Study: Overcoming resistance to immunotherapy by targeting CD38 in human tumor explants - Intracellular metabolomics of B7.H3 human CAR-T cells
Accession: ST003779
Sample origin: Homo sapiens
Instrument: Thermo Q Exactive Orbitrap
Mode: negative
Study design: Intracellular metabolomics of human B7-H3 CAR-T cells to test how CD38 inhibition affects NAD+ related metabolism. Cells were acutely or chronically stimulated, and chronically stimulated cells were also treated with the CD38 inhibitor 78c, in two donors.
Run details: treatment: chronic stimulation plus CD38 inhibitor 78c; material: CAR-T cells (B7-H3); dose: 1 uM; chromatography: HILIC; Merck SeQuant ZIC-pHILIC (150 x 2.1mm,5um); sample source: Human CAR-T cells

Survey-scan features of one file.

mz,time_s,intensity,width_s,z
141.981,1080,3.6e5,14,-
896.038,1080,3.1e5,10,-
162.969,1081,7.0e5,26,-
484.866,1081,3.1e5,9,-
122.962,1082,4.5e5,8,-
966.346,1082,4.1e5,7,-
449.860,1082,2.3e5,8,-
142.982,1082,2.0e5,12,-
100.982,1083,4.1e5,12,-
208.953,1083,3.0e5,9,-
386.880,1083,2.9e5,13,-
240.949,1085,2.2e5,19,-
200.957,1086,3.9e5,17,-
162.954,1087,8.7e5,7,-
122.963,1087,2.7e5,10,-
900.695,1088,2.3e5,8,-
674.269,1088,2.2e5,8,-
540.818,1088,1.7e5,12,-
100.990,1089,2.6e5,7,-
156.955,1089,2.6e5,6,-
412.885,1089,2.3e5,12,-
949.347,1089,1.9e5,7,-
409.356,1090,2.3e5,13,-
843.384,1090,2.3e5,9,-
794.730,1090,2.2e5,8,-
914.025,1090,2.1e5,8,-
188.930,1090,1.7e5,6,-
375.868,1092,1.0e6,13,-
799.728,1092,4.2e5,9,1
852.713,1092,3.8e5,8,-
587.797,1092,3.5e5,9,-
808.061,1092,2.9e5,10,-
830.051,1092,2.8e5,8,-
100.989,1092,2.3e5,11,-
938.677,1092,2.1e5,10,-
355.872,1093,1.2e6,13,1
779.732,1093,5.8e5,8,-
746.745,1093,5.5e5,13,1
832.713,1093,3.6e5,7,-
885.696,1093,3.4e5,8,-
905.693,1093,2.9e5,9,-
134.985,1093,2.2e5,20,-
461.836,1093,2.1e5,12,-
865.375,1093,2.0e5,10,-
522.805,1094,1.0e6,16,-
693.763,1094,7.4e5,10,-
640.780,1094,7.2e5,9,1
562.798,1094,6.9e5,15,-
726.749,1094,6.9e5,10,1
620.784,1094,6.6e5,9,1
673.768,1094,6.5e5,10,1
567.801,1094,5.8e5,10,-
418.839,1094,2.3e5,13,-
870.699,1094,2.2e5,5,-
860.699,1094,1.8e5,8,-
734.736,1095,8.9e5,8,1
840.702,1095,6.9e5,12,1
284.898,1095,5.6e5,16,-
946.666,1095,5.6e5,9,-
681.755,1095,4.4e5,9,-
701.750,1095,3.6e5,9,1
754.734,1095,3.2e5,9,1
807.715,1095,2.8e5,7,-
893.683,1095,2.3e5,5,-
328.888,1095,2.1e5,15,-
500.823,1095,1.9e5,9,-
924.679,1095,1.7e5,7,-
180.932,1096,3.3e5,15,-
787.719,1096,3.1e5,7,1
288.895,1096,2.6e5,14,-
575.788,1096,2.4e5,12,-
628.771,1097,9.8e5,13,-
156.952,1097,5.5e5,8,-
689.741,1097,3.6e5,8,1
656.754,1097,2.8e5,9,-
222.923,1097,2.3e5,14,-
469.823,1097,2.0e5,12,-
363.859,1099,4.7e5,14,-
648.767,1099,4.6e5,8,-
856.677,1099,3.6e5,8,1
709.737,1099,3.1e5,9,1
636.758,1099,2.9e5,9,1
762.720,1099,2.7e5,7,-
595.783,1099,2.4e5,8,-
962.640,1099,2.4e5,11,-
583.775,1099,2.4e5,9,1
795.706,1099,2.3e5,7,-
603.771,1099,2.3e5,8,1
417.843,1099,2.1e5,16,-
815.702,1099,2.1e5,7,-
717.724,1099,2.1e5,8,-
742.722,1099,1.9e5,8,1
750.712,1100,3.3e5,12,1
383.855,1100,2.5e5,14,-
109.040,1100,1.8e5,15,-
644.745,1101,4.6e5,12,1
578.772,1101,3.1e5,15,-
652.732,1101,2.1e5,11,1
697.728,1101,2.0e5,11,1
872.649,1101,2.0e5,13,-
664.740,1101,2.0e5,8,1
672.728,1101,1.7e5,14,-
260.879,1102,1.4e6,17,-
326.851,1102,1.3e6,18,-
366.844,1102,1.1e6,20,-
200.941,1102,8.1e5,17,-
472.808,1102,6.4e5,18,-
538.779,1102,4.9e5,18,-
424.828,1102,4.4e5,12,1
262.877,1102,2.2e5,14,-
766.685,1102,2.0e5,13,-
591.762,1102,1.9e5,8,1
705.716,1102,1.9e5,9,1
611.760,1102,1.9e5,11,1
371.846,1102,1.8e5,13,-
725.711,1102,1.7e5,7,1
432.815,1103,1.3e6,18,1
72.969,1103,5.0e5,15,-
660.719,1103,2.3e5,13,1
222.885,1103,2.3e5,14,-
198.905,1103,2.1e5,14,-
448.789,1104,4.7e5,13,-
382.818,1104,4.0e5,13,-
488.781,1104,2.9e5,13,-
276.853,1104,2.4e5,12,-
328.849,1104,1.8e5,17,-
342.825,1106,3.4e5,12,-
554.754,1106,2.9e5,14,-
594.746,1106,1.7e5,14,-
94.993,1117,8.0e5,10,-
94.993,1130,8.0e5,15,-
440.860,1131,7.4e5,18,-
367.882,1131,5.3e5,5,1
347.885,1131,4.8e5,5,-
506.831,1131,4.1e5,5,-
612.798,1131,2.7e5,5,-
546.823,1131,2.0e5,5,-
96.977,1159,5.8e5,97,-
347.885,1159,2.6e5,5,-
367.881,1159,2.0e5,7,-
94.993,1165,9.6e5,30,-
116.928,1165,3.4e5,74,-
95.980,1175,6.5e5,15,-
94.993,1186,1.1e6,16,-
